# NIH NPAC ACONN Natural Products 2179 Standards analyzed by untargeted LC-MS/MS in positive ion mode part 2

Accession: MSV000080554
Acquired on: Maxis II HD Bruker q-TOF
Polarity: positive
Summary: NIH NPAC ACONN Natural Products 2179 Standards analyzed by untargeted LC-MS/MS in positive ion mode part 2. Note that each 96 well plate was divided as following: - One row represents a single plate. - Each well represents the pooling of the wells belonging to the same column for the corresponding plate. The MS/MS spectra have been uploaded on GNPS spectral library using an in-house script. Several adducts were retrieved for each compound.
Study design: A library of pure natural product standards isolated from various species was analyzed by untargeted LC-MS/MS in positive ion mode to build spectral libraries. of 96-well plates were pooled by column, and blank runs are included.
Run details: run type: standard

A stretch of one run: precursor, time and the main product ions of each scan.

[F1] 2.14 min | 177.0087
dominant [25-100%] at m/z 95.0094; 96.0047; 104.0141.
intermediate [5-25%] at m/z 76.9963; 86.0023; 86.9934; 97.0041; 105.0137; 108.9940; 116.0061; 117.0041; 117.9999; 125.0097; 126.0098; 147.0038.
minor [0-5%] at m/z 78.9892; 106.0105; 106.9995.

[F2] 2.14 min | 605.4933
dominant [25-100%] at m/z 152.9467; 155.9338; 170.9584; 545.4912; 575.4929.
intermediate [5-25%] at m/z 137.9240; 150.9511; 172.9530; 188.9662; 247.9371; 321.9326; 536.4847; 545.9451; 545.9932; 546.4932; 565.9588; 566.4832; 576.4858.

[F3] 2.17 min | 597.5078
dominant [25-100%] at m/z 519.4903; 528.4959.
intermediate [5-25%] at m/z 136.9747; 152.9418; 154.9860; 172.9975; 247.9278; 319.9336; 404.4959; 451.4958; 451.9999; 498.5003; 519.9878; 528.7277; 528.9992; 537.5058; 545.4937; 565.9679.

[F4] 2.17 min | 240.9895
dominant [25-100%] at m/z 84.9587; 102.9682; 162.9762; 180.9853; 198.9955.
intermediate [5-25%] at m/z 120.9812; 125.0552; 138.9921; 148.9613; 171.0023; 172.0759; 184.9843.
minor [0-5%] at m/z 84.9379; 151.0408; 163.9330; 163.9786; 182.9808; 227.0579.

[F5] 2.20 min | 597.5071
dominant [25-100%] at m/z 528.4980.
intermediate [5-25%] at m/z 152.9480; 154.9881; 172.9932; 173.9486; 186.9975; 247.9354; 433.9378; 451.4916; 472.4936; 498.4971; 507.5031; 519.4977; 529.0013; 529.4955; 538.0103; 545.4953; 545.9759.

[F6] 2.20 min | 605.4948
dominant [25-100%] at m/z 152.9475; 170.9581; 545.4920.
intermediate [5-25%] at m/z 95.0112; 150.9535; 155.9330; 168.9585; 173.9448; 188.9685; 247.9330; 321.9316; 339.9367; 544.4930; 545.9805; 566.9873; 575.4903.
minor [0-5%] at m/z 340.9240; 566.4865.

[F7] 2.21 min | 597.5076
dominant [25-100%] at m/z 519.4929; 528.4983.
intermediate [5-25%] at m/z 95.0135; 136.9744; 154.9848; 170.9616; 172.9946; 247.9316; 321.9321; 395.4827; 433.9418; 451.4896; 454.9450; 507.5051; 528.9964; 529.5027; 537.4910; 565.9621.

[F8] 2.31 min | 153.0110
dominant [25-100%] at m/z 78.9952; 97.0067; 123.0083; 132.0139; 140.9811; 141.0162; 141.9883.
intermediate [5-25%] at m/z 72.9368; 79.0194; 101.0136; 104.9967; 106.9760; 110.0185; 118.0168; 120.0259; 122.9654; 126.9995; 138.9999.

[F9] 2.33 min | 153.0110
dominant [25-100%] at m/z 78.9964; 97.0075.
intermediate [5-25%] at m/z 74.9289; 79.0218; 88.9643; 101.0123; 104.9949; 109.0106; 110.0174; 118.0187; 122.9695; 123.0089; 123.9815; 125.9594; 140.9806; 141.0175; 141.9864.
minor [0-5%] at m/z 106.9772.

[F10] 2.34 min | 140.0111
dominant [25-100%] at m/z 78.9974; 97.0066; 99.0036.
intermediate [5-25%] at m/z 88.9915; 95.0121; 95.0567; 95.9993; 110.0108; 115.0191; 117.0157; 120.9892; 122.9798; 124.9645; 125.0089; 125.9720; 127.0002; 127.9521; 134.9611.

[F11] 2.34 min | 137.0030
dominant [25-100%] at m/z 86.9922; 95.0096; 95.9994; 104.0138.
intermediate [5-25%] at m/z 76.9966; 77.9862; 78.9871; 86.0025; 87.9947; 98.9897; 116.0073; 125.0111.
minor [0-5%] at m/z 79.0204; 87.1125; 87.9311; 99.0038; 105.0071; 123.9913.

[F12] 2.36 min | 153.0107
dominant [25-100%] at m/z 78.9953; 97.0065; 123.0094; 140.9790; 141.0172.
intermediate [5-25%] at m/z 90.9494; 90.9829; 101.0155; 104.9939; 106.9783; 108.9892; 109.0093; 110.0184; 114.0044; 115.0173; 118.0161; 141.9863; 142.9971.

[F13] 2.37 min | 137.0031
dominant [25-100%] at m/z 86.9919; 95.0085; 95.9983; 104.0138.
intermediate [5-25%] at m/z 77.9871; 86.0013; 97.0051; 102.9506; 107.9887.
minor [0-5%] at m/z 83.0178; 86.8936; 86.9651; 101.9959; 108.0080; 109.9870; 116.0111; 116.9962; 122.9794.

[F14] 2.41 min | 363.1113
dominant [25-100%] at m/z 121.0657; 149.0604; 151.0398; 159.0457; 177.0563.
intermediate [5-25%] at m/z 91.0524; 93.0689; 95.0488; 103.0549; 105.0451; 105.0694; 108.0212; 125.0643; 131.0505; 150.0646; 169.0498; 178.0565.
minor [0-5%] at m/z 139.0762.

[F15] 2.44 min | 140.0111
dominant [25-100%] at m/z 97.0078; 99.0031; 124.9639.
intermediate [5-25%] at m/z 78.9950; 79.0137; 80.9906; 88.0030; 88.9888; 89.9841; 90.9912; 92.9870; 111.0022; 115.9113; 117.0117; 118.0170; 125.9724; 126.9823; 134.9572.

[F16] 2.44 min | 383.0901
dominant [25-100%] at m/z 227.0594; 245.0699; 263.0814; 323.0853.
intermediate [5-25%] at m/z 171.0345; 189.0449; 201.0437; 207.0553; 209.0499; 264.0872; 305.0751.
minor [0-5%] at m/z 153.0233; 183.0350; 197.0504; 199.0633; 215.0616; 246.0728; 281.0917.

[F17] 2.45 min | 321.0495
dominant [25-100%] at m/z 138.9874; 225.0221; 243.0319; 261.0431; 279.0506; 303.0376; 321.0479.
intermediate [5-25%] at m/z 79.0201; 84.9590; 112.9707; 134.9764; 144.9969; 159.0071; 168.9951; 171.0109; 176.9868; 187.0068; 205.0112.

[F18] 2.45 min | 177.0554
dominant [25-100%] at m/z 95.0092; 96.0076; 104.0144.
intermediate [5-25%] at m/z 86.0038; 86.9945; 87.9971; 97.0043; 105.0110; 116.0067; 117.0043; 118.0008; 125.0123; 126.0109; 147.0076.
minor [0-5%] at m/z 76.9967; 107.9961; 146.0077; 159.0073.

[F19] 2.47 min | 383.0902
dominant [25-100%] at m/z 189.0430; 227.0588; 245.0708; 263.0826.
intermediate [5-25%] at m/z 165.0223; 201.0463; 201.0940; 207.0558; 209.0462; 246.0769; 264.0815; 305.0730; 323.0803.
minor [0-5%] at m/z 159.0067; 171.0393; 228.0657; 243.0402; 281.0924.

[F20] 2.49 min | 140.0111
dominant [25-100%] at m/z 78.9976; 97.0097; 99.0036; 124.9655; 125.9727.
intermediate [5-25%] at m/z 80.9930; 90.9781; 96.9877; 97.9976; 107.0057; 110.0115; 117.0146; 118.9944; 121.0188; 122.9545; 125.9565; 126.9640; 126.9794.

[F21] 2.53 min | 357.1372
dominant [25-100%] at m/z 137.0607.
intermediate [5-25%] at m/z 138.0609; 143.0488; 151.0463; 160.0504; 327.1232; 357.1342.
minor [0-5%] at m/z 94.0444; 98.0353; 108.0535; 122.0331; 123.0365; 125.1020; 181.0678; 205.0815; 251.0555; 256.0979; 314.9135.

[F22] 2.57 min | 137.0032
dominant [25-100%] at m/z 77.9873; 86.0042; 86.9921; 95.0095; 95.9985; 104.0140; 116.0070.
intermediate [5-25%] at m/z 78.0133; 87.9990; 92.9872; 97.0000; 125.0116.
minor [0-5%] at m/z 74.0129; 78.9912; 87.9215; 105.0039; 105.0188; 108.0206.

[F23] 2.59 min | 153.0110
dominant [25-100%] at m/z 78.9957; 97.0088; 109.0120; 110.0196; 123.0051; 141.9934.
intermediate [5-25%] at m/z 74.9275; 90.9846; 96.9076; 101.0185; 104.9952; 118.0161; 125.9588; 138.9981; 140.9822; 141.0150; 142.9960; 143.9671.

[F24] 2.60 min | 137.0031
dominant [25-100%] at m/z 77.9877; 86.0014; 86.9919; 95.0089; 95.9989; 104.0148.
intermediate [5-25%] at m/z 79.0004; 87.9289; 97.0023; 108.0108; 116.0071; 116.9967; 125.0115.
minor [0-5%] at m/z 77.0005; 86.0582; 87.9108; 103.9346; 105.0167.

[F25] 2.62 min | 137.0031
dominant [25-100%] at m/z 86.0023; 86.9926; 95.0099; 95.9994; 104.0155.
intermediate [5-25%] at m/z 77.9866; 97.0064; 107.9898; 116.0062; 125.0117.
minor [0-5%] at m/z 78.9940; 79.0185; 87.1238; 87.9277; 91.0007; 92.9956; 108.0109; 119.9923.

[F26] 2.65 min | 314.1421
dominant [25-100%] at m/z 103.0541; 117.0334; 121.0648; 145.0290; 149.0623; 177.0553.
intermediate [5-25%] at m/z 89.0391; 91.0542; 93.0701; 105.0426; 122.0698; 150.0702; 178.0600; 236.0911; 314.1409.
minor [0-5%] at m/z 77.0356; 91.0751; 134.0335.

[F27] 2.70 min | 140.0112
dominant [25-100%] at m/z 78.9957; 80.9924; 97.0088; 99.0048.
intermediate [5-25%] at m/z 79.0212; 85.9585; 90.9774; 103.9949; 105.9608; 108.9650; 108.9916; 109.9749; 110.0100; 115.0150; 117.0138; 119.0138; 124.9637; 125.0026.

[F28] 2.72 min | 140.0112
dominant [25-100%] at m/z 78.9971; 97.0064; 99.0023.
intermediate [5-25%] at m/z 80.9905; 90.9728; 102.9971; 104.9647; 108.9909; 109.9696; 110.0082; 113.0387; 115.0166; 117.0148; 119.0156; 120.9895; 124.9601; 125.9728; 135.9961.

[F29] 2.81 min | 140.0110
dominant [25-100%] at m/z 78.9958; 97.0080; 99.0039.
intermediate [5-25%] at m/z 79.0128; 80.9916; 96.9810; 99.9941; 101.0091; 108.9651; 117.0116; 117.0795; 117.9990; 119.0173; 120.9415; 122.9601; 124.9638; 125.9570; 127.9776.

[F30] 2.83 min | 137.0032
dominant [25-100%] at m/z 86.0031; 86.9916; 95.0094; 95.9985; 104.0153.
intermediate [5-25%] at m/z 77.9870; 87.9956; 102.9577; 108.0119; 116.0054; 125.0108.
minor [0-5%] at m/z 76.9972; 87.9308; 92.9867; 96.9965; 99.0040; 105.0143; 118.9485.

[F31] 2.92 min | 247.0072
dominant [25-100%] at m/z 143.0117; 143.9824; 153.8951; 159.0076; 168.9182; 168.9897; 171.9051; 186.9290; 187.0024.
intermediate [5-25%] at m/z 90.9035; 97.0088; 108.9138; 109.9766; 125.0037; 140.9962; 189.9153.
minor [0-5%] at m/z 149.0368; 169.9185.

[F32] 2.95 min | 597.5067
dominant [25-100%] at m/z 231.0502; 246.0762; 247.0816; 519.4949; 528.4983.
intermediate [5-25%] at m/z 136.9723; 170.9562; 215.0004; 216.0301; 451.4944; 498.5008; 507.5201; 528.9972; 529.4988; 537.5010; 545.4894; 545.9515; 565.9684.

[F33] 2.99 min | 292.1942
dominant [25-100%] at m/z 91.0552; 105.0700; 131.0856; 145.1012; 155.0869; 187.1493; 215.1432; 233.1545.
intermediate [5-25%] at m/z 79.0541; 81.0696; 117.0699; 119.0855; 121.0648; 143.0848; 157.1002; 159.0788; 159.1164; 197.1306.

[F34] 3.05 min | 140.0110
dominant [25-100%] at m/z 97.0068; 99.0026.
intermediate [5-25%] at m/z 78.9899; 90.9867; 101.9937; 106.9522; 117.0118; 122.9859; 124.9660; 125.0020; 125.9723.
minor [0-5%] at m/z 80.9924; 99.1201.

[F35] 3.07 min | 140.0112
dominant [25-100%] at m/z 78.9971; 80.9912; 97.0074; 99.0010; 124.9646.
intermediate [5-25%] at m/z 76.9622; 92.9696; 102.9986; 104.0158; 109.9851; 111.9580; 117.0126; 119.0131; 122.9891; 125.0009; 125.9729; 127.9539; 133.0052.

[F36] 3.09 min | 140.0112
dominant [25-100%] at m/z 97.0084; 99.0023; 124.9644.
intermediate [5-25%] at m/z 79.0042; 79.0199; 80.9889; 88.0001; 88.9740; 89.0536; 93.9786; 110.0073; 111.9844; 117.0145; 125.9634; 127.0054; 127.9539; 133.0007; 140.0087.

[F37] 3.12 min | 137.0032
dominant [25-100%] at m/z 86.9920; 95.0092; 95.9991; 104.0143.
intermediate [5-25%] at m/z 77.9877; 78.9917; 86.0029; 87.9936; 97.0027; 109.9861; 116.0068; 117.0043; 125.0112.
minor [0-5%] at m/z 78.0084; 78.0797; 87.9275; 102.0001; 111.0072.

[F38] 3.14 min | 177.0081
dominant [25-100%] at m/z 95.0092; 104.0143.
intermediate [5-25%] at m/z 86.0030; 86.9933; 87.9906; 96.0062; 97.0017; 105.0131; 116.0064; 117.0035; 125.0107; 126.0102.
minor [0-5%] at m/z 76.9976; 77.9860; 91.0558; 106.0096; 117.9999; 146.0082.

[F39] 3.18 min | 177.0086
dominant [25-100%] at m/z 86.0030; 95.0090; 96.0049; 104.0147.
intermediate [5-25%] at m/z 76.9979; 77.9873; 86.9952; 87.9953; 97.0048; 105.0124; 108.9953; 116.0068; 117.0053; 118.0017; 125.0115; 126.0096; 146.0081.
minor [0-5%] at m/z 91.0560.

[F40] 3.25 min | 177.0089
dominant [25-100%] at m/z 95.0093; 104.0143.
intermediate [5-25%] at m/z 76.9972; 86.0026; 86.9945; 96.0051; 97.0040; 105.0119; 108.9957; 116.0069; 117.0038; 117.9998; 125.0122; 126.0075; 147.0074.
minor [0-5%] at m/z 78.9969; 91.0544; 106.0092.

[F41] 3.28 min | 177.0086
dominant [25-100%] at m/z 95.0090; 96.0038; 104.0147; 116.0056.
intermediate [5-25%] at m/z 77.9877; 86.0022; 86.9940; 87.9985; 91.0551; 97.0056; 105.0122; 108.9957; 117.0046; 117.9975; 125.0125; 126.0112; 147.0040.
minor [0-5%] at m/z 146.0059.

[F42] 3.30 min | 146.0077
dominant [25-100%] at m/z 86.0025; 86.9923; 95.0092; 95.9972; 104.0136; 134.9207.
intermediate [5-25%] at m/z 70.9585; 72.9344; 76.9975; 77.9861; 78.9932; 90.9446; 108.9554; 109.9601; 109.9940; 110.9867; 116.0080; 135.9220.

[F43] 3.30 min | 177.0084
dominant [25-100%] at m/z 95.0085; 96.0077; 104.0139; 116.0062.
intermediate [5-25%] at m/z 86.0031; 86.9970; 87.9980; 97.0037; 105.0128; 117.0040; 118.0003; 125.0111; 126.0103; 146.0061; 147.0088.
minor [0-5%] at m/z 76.9974; 91.0545; 108.9945.

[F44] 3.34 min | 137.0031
dominant [25-100%] at m/z 86.0030; 86.9929; 95.0095; 95.9987; 104.0146.
intermediate [5-25%] at m/z 77.9862; 87.9956; 97.0004; 116.0055; 120.9620.
minor [0-5%] at m/z 70.9848; 76.8927; 76.9982; 79.0210; 102.9571; 105.0158; 116.9923; 125.0135.

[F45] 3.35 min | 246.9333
dominant [25-100%] at m/z 90.9032; 143.0119; 153.8930; 159.0088; 168.9177; 171.9042; 186.9283; 187.0019; 189.9141.
intermediate [5-25%] at m/z 108.9144; 125.0005; 125.9707; 140.9955; 143.9823; 168.9941; 177.0137; 204.9405.
minor [0-5%] at m/z 124.0835.

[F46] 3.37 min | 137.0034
dominant [25-100%] at m/z 77.9874; 86.0045; 86.9922; 95.0086; 95.9985; 104.0146.
intermediate [5-25%] at m/z 76.9980; 97.0038; 116.0065.
minor [0-5%] at m/z 87.9977; 94.9816; 95.9778; 99.0054; 102.9545; 103.9232; 108.9807; 113.0218; 125.0099.

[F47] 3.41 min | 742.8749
dominant [25-100%] at m/z 441.2297; 720.8845; 721.3831; 721.8821; 742.8748.
intermediate [5-25%] at m/z 152.1089; 267.1431; 303.1717; 362.1691; 434.2197; 441.7299; 454.7330; 483.7574; 484.2552; 582.8117; 711.8755; 712.3746; 722.3853.

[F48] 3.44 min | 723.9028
dominant [25-100%] at m/z 249.1242; 249.1593; 271.1293; 277.1184; 342.1687; 362.1695; 427.2209; 475.2216; 540.3046; 560.2769; 561.2816; 639.3759.
intermediate [5-25%] at m/z 86.0574; 136.0773; 285.1507; 328.1507; 428.2238; 640.3718.

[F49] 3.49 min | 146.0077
dominant [25-100%] at m/z 86.0016; 86.9912; 95.0083; 95.9986; 104.0152.
intermediate [5-25%] at m/z 72.9377; 77.9861; 90.9483; 102.9531; 116.9159; 126.0020.
minor [0-5%] at m/z 76.9955; 79.0188; 105.9005; 115.9734; 116.0067; 125.0115; 137.9263.

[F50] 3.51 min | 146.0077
dominant [25-100%] at m/z 86.9931; 95.0087; 104.0161.
intermediate [5-25%] at m/z 70.9570; 71.9271; 77.9859; 79.0222; 86.0022; 88.9918; 94.9732; 94.9864; 95.9981; 100.9421; 108.9596; 116.9102; 119.9287; 125.0112; 134.9232.

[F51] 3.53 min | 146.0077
dominant [25-100%] at m/z 86.9937; 95.0092; 95.9993; 104.0146.
intermediate [5-25%] at m/z 77.9882; 86.0021; 90.9488; 96.1028; 97.0031; 100.9389; 134.9165.
minor [0-5%] at m/z 70.9612; 72.9384; 76.9276; 86.9071; 87.0869; 105.0128; 106.9833.

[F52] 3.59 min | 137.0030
dominant [25-100%] at m/z 86.0037; 86.9929; 95.0094; 95.9997; 104.0146.
intermediate [5-25%] at m/z 76.9970; 77.9867; 86.9697; 99.0056; 108.0137; 116.0069; 120.9645; 125.0078.
minor [0-5%] at m/z 74.0110; 88.0007; 102.9691; 105.0064; 109.0041.

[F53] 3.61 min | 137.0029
dominant [25-100%] at m/z 86.0030; 86.9919; 95.0098; 95.9988; 104.0146; 116.0067.
intermediate [5-25%] at m/z 73.9811; 74.0111; 76.9979; 77.9852; 79.9620; 87.0945; 87.9886; 88.0094; 95.0512; 108.0115; 116.9957; 118.9476.

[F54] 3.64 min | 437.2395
dominant [25-100%] at m/z 79.0201; 225.1646; 253.1959; 299.2002.
intermediate [5-25%] at m/z 143.0864; 145.1015; 157.1015; 159.1167; 169.1019; 183.1185; 197.1328; 211.1492; 217.1224; 243.1406; 253.1600; 254.2034; 281.1910; 300.2050.

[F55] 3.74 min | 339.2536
dominant [25-100%] at m/z 339.2538.
intermediate [5-25%] at m/z 109.0464; 116.0079; 117.0736; 118.0031; 119.0877; 129.0687; 140.9833; 157.1003; 158.0090; 163.1161; 182.9045; 204.9469; 214.9960; 225.1289; 233.1093; 257.1900; 322.2530.

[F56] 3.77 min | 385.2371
dominant [25-100%] at m/z 118.0720; 325.2161.
intermediate [5-25%] at m/z 97.0432; 105.0710; 107.0887; 121.1007; 144.0770; 149.0300; 158.9979; 161.1348; 170.9545; 173.9997; 179.1473; 205.0002; 298.1837; 303.1126; 339.2697; 369.2445.

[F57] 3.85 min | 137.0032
dominant [25-100%] at m/z 86.9924; 95.0096; 95.9984; 104.0146.
intermediate [5-25%] at m/z 77.9878; 86.0033; 87.9956; 90.9791; 94.9870; 97.0020; 116.0081; 118.9462.
minor [0-5%] at m/z 80.0139; 85.9444; 90.0017; 98.9850; 103.9261; 105.0037.

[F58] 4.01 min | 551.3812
dominant [25-100%] at m/z 79.0201; 189.1642; 203.1804; 409.3481.
intermediate [5-25%] at m/z 107.0842; 109.1002; 119.0869; 123.1187; 137.1309; 177.1633; 201.1635; 205.1591; 207.1742; 410.3517; 427.3561; 428.3530; 437.3453; 455.3557.

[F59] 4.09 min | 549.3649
dominant [25-100%] at m/z 163.1497; 189.1640; 247.1699; 261.1862; 423.3282; 441.3397.
intermediate [5-25%] at m/z 107.0858; 119.0855; 147.1174; 149.1331; 175.1474; 187.1487; 201.1647; 203.1818; 215.1796; 377.3205; 424.3278; 549.3586.

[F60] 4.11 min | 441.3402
dominant [25-100%] at m/z 93.0711; 95.0927; 105.0679; 119.0839; 121.1005; 131.0827; 133.1006; 134.1067; 161.1329; 163.1468; 189.1649; 202.1631; 215.1772; 216.1816; 229.1989; 247.1667; 261.1872; 423.3296.

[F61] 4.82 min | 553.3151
dominant [25-100%] at m/z 251.0471; 307.1097; 363.1726; 419.2369; 475.2997.
intermediate [5-25%] at m/z 252.0518; 308.1136; 364.1744; 420.2421; 476.3059.
minor [0-5%] at m/z 79.0210; 147.1168; 175.0284; 223.0649; 225.0413; 299.0706.

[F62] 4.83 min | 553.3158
dominant [25-100%] at m/z 251.0468; 307.1099; 363.1734; 419.2357; 475.3001.
intermediate [5-25%] at m/z 79.0195; 252.0504; 308.1108; 364.1757; 420.2372; 476.3068.
minor [0-5%] at m/z 147.1181; 363.1106.

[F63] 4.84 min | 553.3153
dominant [25-100%] at m/z 251.0465; 307.1091; 363.1738; 419.2370; 475.3001.
intermediate [5-25%] at m/z 147.1192; 175.0163; 252.0510; 308.1159; 364.1766; 420.2403; 476.3024.
minor [0-5%] at m/z 79.0203; 223.0602; 269.0603.

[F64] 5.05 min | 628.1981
dominant [25-100%] at m/z 223.0638; 225.0436; 285.0103; 299.0626; 355.0706; 356.0717; 371.1024.
intermediate [5-25%] at m/z 73.0465; 91.0571; 167.0572; 281.0514; 283.0297; 297.0833; 300.0636; 359.0303; 372.1015; 373.1020; 429.0902.

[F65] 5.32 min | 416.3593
dominant [25-100%] at m/z 79.0203; 321.3202; 338.3446.
intermediate [5-25%] at m/z 79.0549; 80.0215; 83.0851; 95.0861; 97.0981; 100.0778; 111.0811; 121.1029; 163.1500; 303.3108; 339.3457.
minor [0-5%] at m/z 84.0793; 97.0649; 128.1074; 322.3223.

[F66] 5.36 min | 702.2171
dominant [25-100%] at m/z 73.0462; 91.0570; 167.0562; 223.0629; 225.0437; 285.0098; 299.0627; 300.0633; 355.0703; 359.0290; 371.1024; 429.0901.
intermediate [5-25%] at m/z 226.0423; 297.0838; 356.0697; 357.0690; 372.1011; 445.1185.

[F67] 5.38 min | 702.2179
dominant [25-100%] at m/z 91.0568; 167.0559; 223.0635; 225.0435; 285.0095; 299.0631; 300.0616; 355.0708; 359.0281; 371.1051; 429.0891.
intermediate [5-25%] at m/z 73.0462; 226.0477; 286.0101; 301.0605; 303.0208; 356.0703; 445.1205.

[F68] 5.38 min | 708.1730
dominant [25-100%] at m/z 708.1718.
minor [0-5%] at m/z 92.0618; 118.0861; 174.0143; 190.9016; 236.1460; 353.3358; 358.0627; 371.1628; 372.1704; 401.1733; 432.7889; 446.8438; 472.3723; 474.3815; 603.0872; 645.9890; 698.1948.

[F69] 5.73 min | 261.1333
dominant [25-100%] at m/z 261.1306.
intermediate [5-25%] at m/z 93.9577; 107.9541; 124.9352; 140.9299; 152.9837; 156.9618; 160.9892; 161.0984; 170.9929; 172.1146; 176.0001; 182.9621; 189.0969; 210.8892; 229.8936; 246.0686; 246.9054.

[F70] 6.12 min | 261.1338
dominant [25-100%] at m/z 170.9969; 261.1313.
intermediate [5-25%] at m/z 110.9650; 130.9492; 133.9742; 156.9600; 170.9682; 172.9559; 175.9999; 178.0548; 194.0112; 201.0337; 210.8822; 211.0042; 213.0108; 220.1696; 228.8977.
minor [0-5%] at m/z 117.9774.

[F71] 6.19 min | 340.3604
dominant [25-100%] at m/z 340.3578.
minor [0-5%] at m/z 70.0633; 79.0533; 105.0466; 115.9567; 155.1694; 178.1280; 180.0806; 186.9648; 200.2020; 204.9994; 238.9221; 243.0463; 270.8889; 322.3456.

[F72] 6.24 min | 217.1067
dominant [25-100%] at m/z 217.1035.
intermediate [5-25%] at m/z 80.9385; 82.0417; 94.8989; 130.9160; 135.0678; 135.9255; 136.0891; 138.9164; 153.9360; 199.1262.
minor [0-5%] at m/z 132.9880.

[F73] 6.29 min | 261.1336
dominant [25-100%] at m/z 261.1311.
intermediate [5-25%] at m/z 74.9344; 79.0204; 82.0609; 91.0504; 92.9476; 93.0685; 130.0350; 132.0443; 133.0756; 152.9498; 154.9450; 156.9648; 161.9489; 172.9599; 228.8959; 232.9967.
minor [0-5%] at m/z 245.1582.

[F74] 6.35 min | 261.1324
dominant [25-100%] at m/z 170.9947; 261.1293.
intermediate [5-25%] at m/z 73.0835; 93.9593; 105.0434; 132.0590; 147.0858; 154.9438; 156.9592; 164.9464; 172.9567; 176.0033; 214.9866.
minor [0-5%] at m/z 115.9631; 117.0679; 141.9468; 149.0569; 234.8992.
